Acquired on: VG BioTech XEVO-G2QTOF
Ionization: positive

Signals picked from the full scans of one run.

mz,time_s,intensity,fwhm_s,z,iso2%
85.027,339,1.8e2,14,-,-
1071.484,340,5.7e2,10,-,-
339.110,340,5.3e2,14,-,-
549.273,340,4.4e2,21,-,-
169.049,340,4.4e2,10,-,-
311.235,340,3.7e2,10,-,-
485.317,340,2.3e2,23,-,-
477.230,340,2.2e2,12,-,-
285.184,340,1.9e2,11,-,-
139.111,340,1.4e2,13,-,-
517.275,340,1.4e2,10,-,-
329.246,342,8.1e2,8,-,-
281.151,342,6.6e2,14,-,-
549.261,342,4.4e2,18,-,-
293.206,342,4.2e2,8,-,-
809.433,343,7.8e2,8,-,-
303.229,343,7.0e2,20,-,-
502.333,343,3.5e2,8,-,-
158.962,343,2.4e2,10,-,-
157.102,343,1.9e2,11,-,-
737.345,343,1.8e2,14,-,-
231.050,345,7.7e2,10,-,-
249.180,345,3.8e2,11,-,-
290.084,345,2.6e2,11,-,-
173.134,345,2.2e2,7,-,-
569.293,345,2.0e2,17,-,-
590.284,348,8.8e2,17,-,-
175.150,348,8.6e2,7,-,-
171.100,348,6.8e2,14,-,-
149.131,348,6.6e2,7,-,-
147.117,348,5.6e2,17,-,-
231.176,348,4.9e2,5,-,-
133.102,348,4.7e2,14,-,-
191.140,348,3.0e2,12,-,-
463.258,348,2.9e2,10,-,-
393.229,348,2.6e2,17,-,-
119.083,348,2.3e2,12,-,-
1334.626,348,2.0e2,7,-,-
153.129,348,1.9e2,13,-,-
471.274,349,8.0e2,5,-,-
1351.626,349,6.4e2,9,1,-
705.342,349,5.6e2,9,-,-
705.362,349,5.2e2,13,-,-
109.100,349,4.4e2,7,-,-
267.175,349,3.9e2,24,-,-
275.199,349,3.0e2,22,-,-
461.320,349,1.7e2,12,-,-
434.233,350,6.0e2,16,-,-
630.293,350,3.0e2,10,-,-
567.284,350,3.0e2,10,-,-
1136.451,350,2.7e2,7,-,-
547.244,350,2.0e2,11,-,-
1103.535,350,1.8e2,14,-,-
735.303,352,8.6e2,7,-,-
570.239,352,7.2e2,10,-,-
602.262,352,6.3e2,10,-,-
431.223,352,5.9e2,16,-,-
991.539,352,3.4e2,7,-,-
133.100,352,3.2e2,33,-,-
437.270,352,3.0e2,25,-,-
623.207,352,2.6e2,9,-,-
532.321,355,4.0e2,9,-,-
270.228,355,3.4e2,23,-,-
153.124,355,1.9e2,12,-,-
213.165,355,1.8e2,17,-,-
227.177,356,1.6e2,9,-,-
543.233,356,1.5e2,11,-,-
435.243,357,3.8e2,35,-,-
175.144,357,3.7e2,4,-,-
501.244,357,2.4e2,13,-,-
479.106,357,1.6e2,9,-,-
293.189,357,1.6e2,10,-,-
603.271,357,1.4e2,14,-,-
423.251,359,3.7e2,6,-,-
550.275,359,1.7e2,7,-,-
535.279,359,3.8e2,5,-,-
457.297,359,2.5e2,5,-,-
608.284,359,2.1e2,10,-,-
634.307,359,2.1e2,5,-,-
251.180,359,1.5e2,9,-,-
439.289,360,5.6e2,3,-,-
421.274,360,2.2e2,10,-,-
159.113,360,2.0e2,14,-,-
850.391,360,1.2e2,7,-,-
625.261,360,4.6e2,9,-,-
707.362,360,4.6e2,7,-,-
550.336,360,3.9e2,6,-,-
691.362,360,3.6e2,6,-,-
707.337,360,1.6e2,9,-,-
437.159,363,8.6e2,6,-,-
301.180,363,5.1e2,8,-,-
533.276,363,4.1e2,5,-,-
450.234,363,4.0e2,6,-,-
489.281,363,3.8e2,5,-,-
542.216,363,1.8e2,6,-,-
426.313,363,1.7e2,10,-,-
467.238,364,8.4e2,9,1,-
537.248,364,3.3e2,8,-,-
689.354,364,3.2e2,5,-,-
202.168,364,2.9e2,14,-,-
551.240,364,2.5e2,10,-,-
608.297,364,2.3e2,7,-,-
539.264,364,2.1e2,8,-,-
543.257,364,1.9e2,6,-,-
499.246,364,1.7e2,7,-,-
543.275,365,7.1e2,4,-,-
533.218,365,4.0e2,3,-,-
319.227,365,3.1e2,24,-,-
560.291,365,2.8e2,5,-,-
181.121,365,2.3e2,4,-,-
604.348,365,1.9e2,9,-,-
593.275,365,1.6e2,3,-,-
535.240,365,9.1e2,5,-,-
433.230,365,2.9e2,8,-,-
617.290,365,2.2e2,3,-,-
515.286,365,2.2e2,4,-,-
589.342,365,2.0e2,12,-,-
157.996,365,1.7e2,5,-,-
431.211,365,1.6e2,6,-,-
703.332,365,1.3e2,4,-,-
271.238,366,6.1e2,4,-,-
603.357,366,3.1e2,3,-,-
283.206,366,2.1e2,5,-,-
393.234,366,2.1e2,8,-,-
411.321,366,2.0e2,8,-,-
177.051,366,4.5e2,5,-,-
271.247,366,3.9e2,7,-,-
323.258,366,3.0e2,3,-,-
559.281,366,2.5e2,3,-,-
453.274,366,2.2e2,4,-,-
199.148,366,1.7e2,8,-,-
143.040,366,1.7e2,3,-,-
253.193,366,1.5e2,3,-,-
305.245,367,4.8e2,8,-,-
536.292,367,3.5e2,5,-,-
701.325,367,2.8e2,3,-,-
571.307,367,2.5e2,3,-,-
187.148,367,2.3e2,2,-,-
551.303,367,2.3e2,2,-,-
142.124,367,1.4e2,4,-,-
591.284,367,1.3e2,3,-,-
471.271,367,4.1e2,2,-,-
255.206,367,3.8e2,5,-,-
205.160,367,3.3e2,4,-,-
553.247,367,2.7e2,1,-,-
437.275,367,2.6e2,4,-,-
624.281,367,2.2e2,3,-,-
110.020,367,2.0e2,15,-,-
121.099,367,1.7e2,7,-,-
639.258,367,1.5e2,6,-,-
765.374,367,1.4e2,3,-,-
469.258,367,7.9e2,4,-,-
553.305,367,5.5e2,4,1,-
321.242,367,2.6e2,5,-,-
1155.313,367,2.5e2,3,-,-
130.005,367,2.1e2,11,-,-
553.284,367,1.7e2,8,-,-
365.137,367,1.7e2,3,-,-
576.290,367,1.6e2,4,-,-
535.286,368,7.0e2,14,-,-
609.265,368,6.6e2,10,-,-
145.099,368,3.7e2,4,-,-
449.221,368,3.2e2,14,-,-
611.264,368,2.1e2,4,-,-
395.328,368,1.4e2,7,-,-
532.318,368,6.6e2,4,-,-
609.274,368,6.3e2,6,-,-
485.239,368,3.5e2,2,-,-
339.108,368,2.9e2,12,-,-
175.144,368,2.6e2,6,-,-
204.178,368,2.2e2,18,-,-
569.299,368,1.8e2,4,-,-
139.112,368,1.5e2,15,-,-
231.177,368,1.4e2,6,-,-
158.003,369,4.7e2,17,-,-
159.116,369,3.2e2,8,-,-
219.172,369,2.8e2,8,-,-
204.184,369,1.9e2,11,-,-
153.128,369,1.7e2,6,-,-
521.279,369,1.7e2,5,-,-
624.297,369,1.6e2,10,-,-
186.955,369,1.4e2,4,-,-
178.058,369,1.3e2,4,-,-
442.305,369,5.3e2,4,-,-
625.255,369,5.1e2,6,1,-
525.220,369,4.8e2,8,-,-
707.360,369,4.6e2,5,-,-
767.382,369,3.8e2,5,-,-
123.117,369,2.0e2,10,-,-
127.036,369,2.0e2,7,-,-
583.334,369,1.3e2,4,-,-
256.196,369,1.3e2,7,-,-
451.244,371,7.7e2,8,-,-
459.312,371,4.6e2,5,-,-
303.228,371,3.9e2,6,-,-
288.241,371,3.6e2,17,-,-
265.161,371,2.9e2,10,-,-
533.227,371,2.8e2,5,-,-
627.267,371,1.6e2,5,-,-
569.250,371,5.6e2,7,-,-
